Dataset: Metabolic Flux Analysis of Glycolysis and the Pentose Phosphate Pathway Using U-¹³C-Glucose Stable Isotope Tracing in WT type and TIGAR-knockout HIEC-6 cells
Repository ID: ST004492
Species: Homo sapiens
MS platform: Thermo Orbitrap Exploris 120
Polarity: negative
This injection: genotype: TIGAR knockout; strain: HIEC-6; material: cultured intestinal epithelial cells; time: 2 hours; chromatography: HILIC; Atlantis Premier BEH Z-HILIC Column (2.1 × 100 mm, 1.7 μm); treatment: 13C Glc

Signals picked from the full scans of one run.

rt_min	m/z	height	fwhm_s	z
0.23	136.8917	1.1e6	2	-
0.24	94.9251	1.8e5	9	-
0.24	119.9470	4.1e5	4	-
0.26	135.8948	4.3e5	2	-
0.27	136.8917	1.1e6	1	-
0.28	135.8948	4.1e5	3	-
0.29	114.9343	4.6e5	2	-
0.30	146.9660	5.3e5	3	-
0.30	136.8917	1.1e6	2	-
0.30	144.8664	2.3e5	2	-
0.31	163.8403	6.7e5	4	-
0.31	118.9269	2.8e5	3	-
0.32	168.9893	5.6e5	1	-
0.32	94.9251	1.8e5	5	-
0.32	119.9470	4.7e5	5	-
0.32	92.9280	2.4e5	2	-
0.33	136.8917	1.2e6	1	-
0.33	135.8948	4.7e5	1	-
0.33	142.9249	4.1e5	8	-
0.34	141.0169	1.1e6	9	-
0.34	132.9002	2.8e5	8	-
0.34	146.8634	2.0e5	13	-
0.34	489.2775	8.4e5	2	1
0.34	433.1405	4.4e5	2	1
0.34	118.9269	4.3e5	3	-
0.34	555.2857	2.6e5	2	1
0.34	443.2475	1.7e5	2	-
0.35	117.9287	1.7e6	12	-
0.35	388.1554	1.1e6	2	1
0.35	567.2858	3.7e5	2	1
0.35	91.0221	3.5e5	2	-
0.35	585.2078	3.4e5	2	1
0.35	573.2078	3.0e5	2	1
0.35	156.9446	2.1e5	2	-
0.35	393.2777	2.0e5	2	-
0.35	194.9058	1.7e6	2	-
0.35	455.1912	1.6e6	2	1
0.35	163.8403	1.5e6	2	-
0.35	165.8373	1.4e6	2	-
0.35	819.5181	8.3e5	2	1
0.35	860.5344	8.0e5	2	1
0.35	483.2225	7.7e5	2	1
0.35	301.1661	5.3e5	2	-
0.35	167.8344	5.0e5	3	-
0.35	205.1597	5.0e5	2	1
0.35	277.1661	4.9e5	2	-
0.35	434.2660	4.7e5	3	1
0.35	144.8664	4.6e5	3	-
0.35	841.5026	4.4e5	2	1
0.35	190.8593	4.0e5	2	-
0.35	343.1702	4.0e5	2	1
0.35	839.4866	3.6e5	2	1
0.35	146.8634	3.5e5	1	-
0.35	427.2005	3.4e5	1	-
0.35	137.8919	3.4e5	4	-
0.35	454.1948	3.3e5	2	-
0.35	191.9838	3.2e5	18	-
0.35	233.1547	3.1e5	4	-
0.35	192.8563	2.8e5	2	-
0.35	529.1202	2.7e5	2	-
0.35	843.5178	2.4e5	2	1
0.35	482.2264	2.1e5	1	-
0.35	149.0095	1.8e5	2	-
0.36	135.8948	9.6e5	4	-
0.36	410.2215	5.4e5	2	1
0.36	848.5345	3.9e5	2	1
0.36	250.1449	3.3e5	2	-
0.36	817.5022	2.3e5	3	1
0.36	404.1503	2.3e5	2	-
0.36	132.9002	5.6e5	2	-
0.36	297.2799	3.9e5	3	-
0.36	460.2239	3.9e5	2	-
0.36	331.2643	3.0e5	3	-
0.36	355.2644	2.9e5	2	-
0.36	310.2833	2.7e5	3	-
0.36	353.2157	2.0e5	2	-
0.37	114.9341	7.2e5	7	-
0.37	613.5412	7.1e5	2	1
0.37	658.5167	6.3e5	2	1
0.37	114.9493	3.7e5	18	-
0.37	697.4686	3.6e5	1	-
0.37	656.5007	3.0e5	2	-
0.37	85.0043	2.9e5	5	-
0.37	459.2263	2.7e5	2	-
0.37	407.1875	2.2e5	3	-
0.37	413.1970	2.1e5	2	-
0.37	641.5723	2.0e5	2	-
0.37	383.1895	1.9e5	3	-
0.37	70.8162	1.8e5	2	-
0.37	421.2029	1.8e5	1	-
0.37	335.2958	1.7e5	2	-
0.37	239.0597	1.0e6	8	-
0.37	211.1340	5.5e5	3	1
0.37	890.5911	5.2e5	4	-
0.37	365.3424	4.3e5	3	1
0.37	850.5965	2.7e5	3	-
0.37	395.2439	2.6e5	2	-
0.37	351.2516	2.3e5	2	-
0.37	167.1442	2.1e5	5	-
0.37	333.2800	1.8e5	3	-
0.38	305.2486	1.9e6	3	1
0.38	309.2799	1.2e6	2	-
0.38	293.1798	1.0e6	3	1
0.38	224.0279	7.7e5	5	-
0.38	585.5099	6.1e5	2	1
0.38	892.6077	5.9e5	4	1
0.38	307.2643	5.5e5	3	-
0.38	289.0871	4.8e5	2	-
0.38	561.4863	3.9e5	4	-
0.38	852.6115	2.5e5	4	1
0.38	852.5748	2.1e5	3	-
0.38	639.5572	2.1e5	1	-
0.38	155.0269	1.6e6	1	-
0.38	630.4852	8.7e5	2	1
0.38	341.2697	7.2e5	3	-
0.38	295.2643	5.8e5	3	1
0.38	450.3588	5.6e5	2	-
0.38	432.1924	5.3e5	4	-
0.38	157.0240	5.3e5	1	-
0.38	669.4373	4.9e5	2	1
0.38	431.1946	4.4e5	4	-
0.38	353.2003	3.5e5	3	-
0.38	240.0592	3.2e5	4	-
0.38	373.0451	3.1e5	3	-
0.38	831.5944	2.6e5	4	-
0.38	381.2410	2.3e5	2	-
0.38	341.2062	1.9e5	2	-
0.39	840.5761	1.5e6	3	1
0.39	363.2516	1.3e6	3	1
0.39	201.0710	1.3e6	3	1
0.39	864.5760	1.2e6	3	1
0.39	845.6109	1.0e6	4	1
0.39	838.5601	1.0e6	3	1
0.39	277.2173	6.9e5	3	-
0.39	533.4550	6.7e5	2	-
0.39	794.5329	5.1e5	3	-
0.39	792.5696	4.4e5	4	1
0.39	815.5638	4.2e5	4	-
0.39	149.0607	4.0e5	2	-
0.39	559.4707	3.5e5	2	-
0.39	774.5444	2.9e5	4	-
0.39	802.5601	2.8e5	4	-
0.39	419.2390	2.8e5	4	-
0.39	385.2361	2.5e5	2	-
0.39	836.5446	2.3e5	4	-
0.39	891.5943	2.3e5	5	-
0.39	250.1529	2.2e5	2	-
0.39	284.2464	2.1e5	2	-
0.39	313.1917	2.0e5	3	-
0.39	746.5131	7.5e5	4	-
0.39	768.5186	5.2e5	4	1
0.39	309.1745	5.1e5	2	-
0.39	300.2051	4.4e5	2	-
0.39	353.2099	3.9e5	3	1
0.39	796.5491	3.8e5	4	1
0.39	824.5806	3.4e5	3	-
0.39	335.2206	2.9e5	3	-
0.39	200.0120	2.8e5	1	-
0.39	355.1581	2.7e5	3	-
0.39	193.0870	2.3e5	4	-
0.39	765.5477	2.3e5	4	-
0.39	433.1898	1.9e5	4	-
0.39	184.9843	9.0e5	1	-
0.39	722.5340	6.5e5	4	-
0.39	788.5231	6.2e5	4	1
0.39	158.0611	3.8e5	2	-
0.39	298.1296	3.4e5	8	-
0.39	812.5445	3.0e5	4	-
0.39	862.5601	2.5e5	4	1
0.39	323.1687	2.5e5	4	-
0.39	397.2266	2.0e5	4	-
0.39	372.2753	1.9e5	3	-
0.39	736.5129	1.9e5	3	-
0.39	321.2198	1.7e5	3	-
0.40	249.1496	1.2e6	2	-
0.40	788.5446	1.1e6	4	1
0.40	842.5922	9.6e5	3	1
0.40	814.5606	8.2e5	4	-
0.40	748.5281	6.5e5	4	-
0.40	149.0096	4.5e5	1	-
0.40	830.5920	4.4e5	4	-
0.40	720.5182	3.3e5	4	-
0.40	786.5288	2.8e5	4	-
0.40	356.2627	2.4e5	3	-
0.40	821.6010	2.3e5	4	-
0.40	314.1677	2.1e5	1	-
0.40	299.2017	1.5e6	2	-
0.40	770.5343	1.4e6	4	1
0.40	342.2472	9.1e5	3	-
0.40	251.2016	8.9e5	3	1
0.40	370.2785	8.4e5	3	-
0.40	165.0409	8.1e5	2	-
0.40	762.5288	7.8e5	4	1
0.40	309.2047	7.1e5	3	1
0.40	764.5439	6.2e5	4	-
0.40	720.4976	5.5e5	2	1
0.40	722.5128	4.8e5	3	-
0.40	804.5761	4.8e5	4	-
0.40	354.2471	4.5e5	3	-
0.40	805.5790	4.1e5	2	-
